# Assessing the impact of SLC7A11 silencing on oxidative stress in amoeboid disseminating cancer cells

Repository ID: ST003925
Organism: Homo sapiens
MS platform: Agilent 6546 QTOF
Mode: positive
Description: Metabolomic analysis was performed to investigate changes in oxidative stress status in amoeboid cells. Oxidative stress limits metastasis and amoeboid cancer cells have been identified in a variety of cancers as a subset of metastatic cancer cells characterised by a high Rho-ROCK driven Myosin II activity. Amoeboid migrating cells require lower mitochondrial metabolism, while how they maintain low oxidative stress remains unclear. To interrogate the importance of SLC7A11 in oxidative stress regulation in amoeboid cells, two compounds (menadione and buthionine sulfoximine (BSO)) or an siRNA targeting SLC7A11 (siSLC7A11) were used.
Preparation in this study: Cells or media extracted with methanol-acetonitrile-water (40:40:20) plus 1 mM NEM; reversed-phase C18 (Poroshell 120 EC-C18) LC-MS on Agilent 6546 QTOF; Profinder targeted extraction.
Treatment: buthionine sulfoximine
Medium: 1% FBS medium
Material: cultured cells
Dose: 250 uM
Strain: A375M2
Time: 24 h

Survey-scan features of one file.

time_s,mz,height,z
1117,827.528,8.8e3,1
1117,422.782,6.4e3,-
1117,340.185,6.0e3,-
1118,787.978,2.7e4,1
1118,609.331,2.0e4,1
1118,502.290,1.9e4,1
1118,832.004,1.6e4,1
1118,822.574,1.5e4,1
1118,524.272,1.3e4,-
1118,604.376,1.3e4,1
1118,590.318,8.0e3,-
1118,568.336,7.8e3,-
1118,420.304,5.9e3,-
1119,186.221,2.9e4,-
1119,790.456,2.1e4,1
1119,558.418,7.0e3,-
1119,776.430,7.0e3,2
1119,546.253,6.8e3,-
1119,525.283,5.8e3,-
1120,746.430,2.6e4,2
1120,929.671,1.1e4,-
1120,813.472,9.6e3,-
1120,830.528,6.7e3,-
1120,1053.387,6.7e3,1
1121,778.547,3.4e4,1
1121,785.500,2.1e4,2
1121,810.493,1.9e4,-
1121,783.503,1.5e4,1
1121,403.246,9.8e3,-
1121,754.415,7.7e3,2
1121,710.387,5.9e3,-
1122,765.965,3.0e4,-
1122,790.958,1.7e4,1
1122,807.513,1.6e4,2
1122,353.134,1.2e4,-
1122,514.392,8.6e3,-
1122,698.451,7.0e3,-
1122,289.175,6.5e3,-
1122,710.391,5.9e3,-
1123,298.345,3.5e4,1
1123,722.441,2.5e4,-
1123,768.443,2.4e4,2
1123,719.963,1.7e4,2
1123,742.480,1.1e4,-
1123,786.504,9.7e3,-
1123,599.236,7.3e3,-
1123,528.304,6.3e3,-
1124,743.952,3.6e4,2
1124,739.477,2.9e4,1
1124,680.391,2.4e4,2
1124,572.449,1.8e4,1
1124,373.366,7.1e3,-
1125,724.417,2.7e4,-
1125,766.467,2.6e4,-
1125,236.028,1.5e4,-
1125,227.199,1.3e4,-
1125,747.433,1.2e4,-
1125,470.366,9.2e3,-
1125,634.389,8.6e3,-
1125,359.238,8.1e3,-
1126,927.667,4.3e4,-
1126,209.152,2.5e4,-
1126,763.488,2.3e4,2
1126,678.415,1.8e4,1
1126,392.285,1.2e4,-
1126,703.407,1.1e4,-
1126,656.903,7.9e3,2
1126,768.464,6.4e3,-
1126,150.026,6.4e3,-
1126,746.950,6.2e3,-
1126,723.443,6.1e3,-
1126,737.496,5.8e3,-
1127,741.475,2.6e4,2
1127,279.157,9.6e3,-
1127,944.662,7.4e3,-
1128,721.939,3.4e4,1
1128,416.371,3.0e4,1
1128,699.926,2.8e4,2
1128,702.404,2.6e4,2
1128,719.461,2.5e4,-
1128,724.919,2.3e4,2
1128,611.874,9.3e3,-
1128,431.295,8.4e3,-
1128,711.425,8.3e3,-
1128,426.340,8.2e3,-
1128,322.178,6.8e3,-
1128,732.403,6.3e3,-
1128,767.468,5.8e3,-
1129,658.378,1.7e4,1
1129,527.253,1.3e4,-
1129,116.088,1.2e4,-
1129,149.031,6.5e3,-
1130,675.435,1.8e4,-
1130,633.887,1.3e4,2
1130,387.269,1.3e4,1
1130,1332.837,6.4e3,-
1131,677.913,2.4e4,1
1131,205.157,1.4e4,-
1131,636.365,1.3e4,2
1131,544.337,1.2e4,-
